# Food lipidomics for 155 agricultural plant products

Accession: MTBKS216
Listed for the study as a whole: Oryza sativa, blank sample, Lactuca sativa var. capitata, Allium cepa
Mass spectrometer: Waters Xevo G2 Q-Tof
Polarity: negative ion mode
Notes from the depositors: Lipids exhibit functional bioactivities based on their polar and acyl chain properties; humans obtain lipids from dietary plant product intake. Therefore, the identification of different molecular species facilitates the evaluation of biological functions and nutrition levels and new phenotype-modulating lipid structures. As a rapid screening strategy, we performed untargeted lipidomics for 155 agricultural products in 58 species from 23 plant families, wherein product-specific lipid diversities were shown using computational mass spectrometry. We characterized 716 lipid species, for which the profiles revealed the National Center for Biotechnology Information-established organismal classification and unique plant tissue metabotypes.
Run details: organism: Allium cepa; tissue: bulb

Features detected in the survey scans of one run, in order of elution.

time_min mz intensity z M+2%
12.06 106.0412 3.9e2 - -
12.06 195.8114 2.8e2 - -
12.06 754.4301 2.3e2 - -
12.08 134.0355 2.3e2 - -
12.08 157.9266 2.0e2 - -
12.08 204.9400 1.8e2 - -
12.08 110.0353 2.2e2 - -
12.08 320.7118 4.3e2 - -
12.08 812.3725 2.9e2 - -
12.08 124.0500 1.9e2 - -
12.09 694.4397 3.1e2 - -
12.09 695.4675 2.5e2 - -
12.09 199.8046 1.9e2 - -
12.09 322.7121 5.3e2 - -
12.09 142.8814 2.9e2 - -
12.09 318.7134 2.9e2 - -
12.09 231.9258 1.9e2 - -
12.10 697.4755 3.2e2 - -
12.10 696.4730 2.1e2 - -
12.10 691.4307 5.5e2 - -
12.10 221.8446 3.6e2 - -
12.11 692.4527 3.2e2 - -
12.11 673.4947 2.0e2 - -
12.12 187.9403 3.2e2 - -
12.12 106.0368 1.8e2 - -
12.12 144.8778 3.2e2 - -
12.13 146.9655 3.8e2 - -
12.13 320.7143 3.5e2 - -
12.14 692.4330 4.2e2 - -
12.14 123.0558 3.3e2 - -
12.14 142.8789 2.8e2 - -
12.14 134.0310 2.2e2 - -
12.15 693.4563 5.4e2 - -
12.15 182.8344 1.8e2 - -
12.16 697.4696 4.5e2 - -
12.16 693.4448 5.9e2 - -
12.17 136.0489 1.8e2 - -
12.18 199.8033 2.7e2 - -
12.18 789.3830 2.4e2 - -
12.18 159.9833 1.8e2 - -
12.18 146.8772 3.5e2 - -
12.18 123.0536 3.3e2 - -
12.18 754.4359 2.9e2 - -
12.18 201.9592 1.8e2 - -
12.18 219.8435 3.8e2 - -
12.19 187.9431 3.9e2 - -
12.19 197.8079 3.3e2 - -
12.19 167.8755 2.0e2 - -
12.20 322.7099 3.2e2 - -
12.20 694.4550 2.2e2 - -
12.20 130.0371 2.1e2 - -
12.21 144.8816 4.1e2 - -
12.22 789.3921 4.0e2 - -
12.22 101.9321 2.4e2 - -
12.22 221.8478 2.1e2 - -
12.22 286.7522 1.9e2 - -
12.23 160.8384 3.2e2 - -
12.24 693.4435 6.7e2 - -
12.24 670.4594 5.0e2 - -
12.24 182.8321 2.1e2 - -
12.25 219.8443 5.7e2 - -
12.25 137.0319 2.1e2 - -
12.25 221.8450 2.0e2 - -
12.25 106.0396 6.1e2 - -
12.25 187.9423 3.1e2 - -
12.25 139.0052 3.0e2 - -
12.26 197.8070 4.2e2 - -
12.26 255.8225 2.1e2 - -
12.26 146.9649 4.3e2 - -
12.26 257.8168 2.0e2 - -
12.27 195.8086 3.2e2 - -
12.27 324.9692 2.3e2 - -
12.28 142.8817 3.8e2 - -
12.28 130.0401 2.3e2 - -
12.29 695.4623 4.9e2 - -
12.29 134.0357 2.6e2 - -
12.29 691.4416 3.8e2 - -
12.30 122.0362 2.2e2 - -
12.30 139.0054 1.8e2 - -
12.31 672.4622 3.7e2 - -
12.31 694.4446 2.7e2 - -
12.31 320.7148 6.1e2 - -
12.31 697.4793 2.8e2 - -
12.32 195.8123 4.1e2 - -
12.32 171.9428 1.8e2 - -
12.33 148.0484 2.9e2 - -
12.34 670.4498 5.9e2 - -
12.34 692.4335 3.8e2 - -
12.34 754.4415 2.4e2 - -
12.34 150.0645 2.0e2 - -
12.34 693.4531 6.2e2 - -
12.34 318.7142 2.2e2 - -
12.35 322.7130 4.7e2 - -
12.36 691.4305 6.0e2 - -
12.36 739.4463 3.3e2 - -
12.36 324.7148 2.0e2 - -
12.36 107.0256 3.9e2 - -
12.36 673.4784 3.1e2 - -
12.37 158.9776 6.3e2 - -
12.37 123.0531 3.9e2 - -
12.37 734.4779 3.8e2 - -
12.39 754.4209 2.1e2 - -
12.39 119.9455 1.9e2 - -
12.39 672.4555 4.0e2 - -
12.39 697.4774 2.6e2 - -
12.40 195.8078 4.1e2 - -
12.40 219.8430 3.0e2 - -
12.40 727.4072 2.4e2 - -
12.40 691.4404 5.0e2 - -
12.41 197.8096 6.3e2 - -
12.41 197.8045 2.9e2 - -
12.41 123.0574 2.8e2 - -
12.42 144.8803 5.6e2 - -
12.42 142.8774 2.8e2 - -
12.42 139.0030 2.8e2 - -
12.42 286.7560 2.6e2 - -
12.43 320.7170 6.2e2 - -
12.43 324.7110 3.4e2 - -
12.43 769.4233 4.8e2 - -
12.43 195.8111 4.2e2 - -
12.44 127.0509 2.8e2 - -
12.44 695.4689 2.8e2 - -
12.44 123.0552 2.0e2 - -
12.44 124.0506 1.8e2 - -
12.46 136.0512 3.6e2 - -
12.47 692.4389 3.5e2 - -
12.47 261.8923 2.4e2 - -
12.47 159.9734 3.2e2 - -
12.47 324.7176 2.9e2 - -
12.47 672.4681 2.5e2 - -
12.47 158.9745 6.6e2 - -
12.48 732.4633 3.1e2 - -
12.48 695.4561 2.8e2 - -
12.48 134.0362 2.5e2 - -
12.48 219.8432 2.5e2 - -
12.48 124.0476 2.0e2 - -
12.48 112.9967 1.8e2 - -
12.49 221.8379 3.4e2 - -
12.49 130.0382 1.9e2 - -
12.50 694.4454 3.9e2 - -
12.50 492.1065 2.2e2 - -
12.50 430.6278 1.9e2 - -
12.51 144.8782 6.1e2 - -
12.51 127.0511 2.0e2 - -
12.51 123.0531 2.0e2 - -
12.52 257.8190 2.8e2 - -
12.52 162.8369 2.1e2 - -
12.54 693.4541 4.3e2 - -
12.54 199.8043 2.0e2 - -
12.54 121.0404 3.0e2 - -
12.55 672.4670 3.3e2 - -
12.55 727.4129 2.2e2 - -
12.55 255.8211 1.9e2 - -
12.56 144.8831 3.3e2 - -
12.56 127.0510 2.4e2 - -
12.56 142.8822 5.9e2 - -
12.56 231.9292 2.3e2 - -
12.56 106.0405 1.8e2 - -
12.57 324.7170 2.8e2 - -
12.57 320.7198 3.3e2 - -
12.57 187.9422 3.0e2 - -
12.57 694.4546 2.9e2 - -
12.57 219.8469 2.9e2 - -
12.57 197.8089 3.6e2 - -
12.60 148.0546 2.2e2 - -
12.60 791.4020 3.3e2 - -
12.61 144.8756 2.1e2 - -
12.61 124.0505 2.9e2 - -
12.61 282.9159 2.1e2 - -
12.62 106.0384 3.0e2 - -
12.62 699.4961 1.8e2 - -
12.63 672.4631 2.7e2 - -
12.63 697.4817 3.8e2 1 -
12.63 110.0401 3.5e2 - -
12.63 789.3926 2.6e2 - -
12.64 673.4864 3.5e2 - -
12.65 186.9332 1.8e2 - -
12.66 692.4321 2.2e2 - -
12.66 134.8922 2.0e2 - -
12.66 219.8434 3.1e2 - -
12.67 124.0503 2.6e2 - -
12.67 106.0408 1.8e2 - -
12.68 123.0555 3.6e2 - -
12.68 324.7056 3.4e2 - -
12.68 672.4662 4.4e2 - -
12.68 699.4897 2.8e2 - -
12.69 695.4688 5.4e2 - -
12.69 694.4611 3.6e2 - -
12.69 187.9422 2.8e2 - -
12.69 186.9294 1.9e2 - -
12.69 137.0085 2.1e2 - -
12.70 146.9666 3.2e2 - -
12.70 136.0491 2.3e2 - -
12.70 159.9761 1.8e2 - -
12.71 219.8442 3.2e2 - -
12.71 174.9529 4.2e2 - -
12.71 692.4264 6.1e2 - -
12.72 221.8435 3.5e2 - -
12.72 430.6271 2.9e2 - -
12.73 694.4539 5.2e2 - -
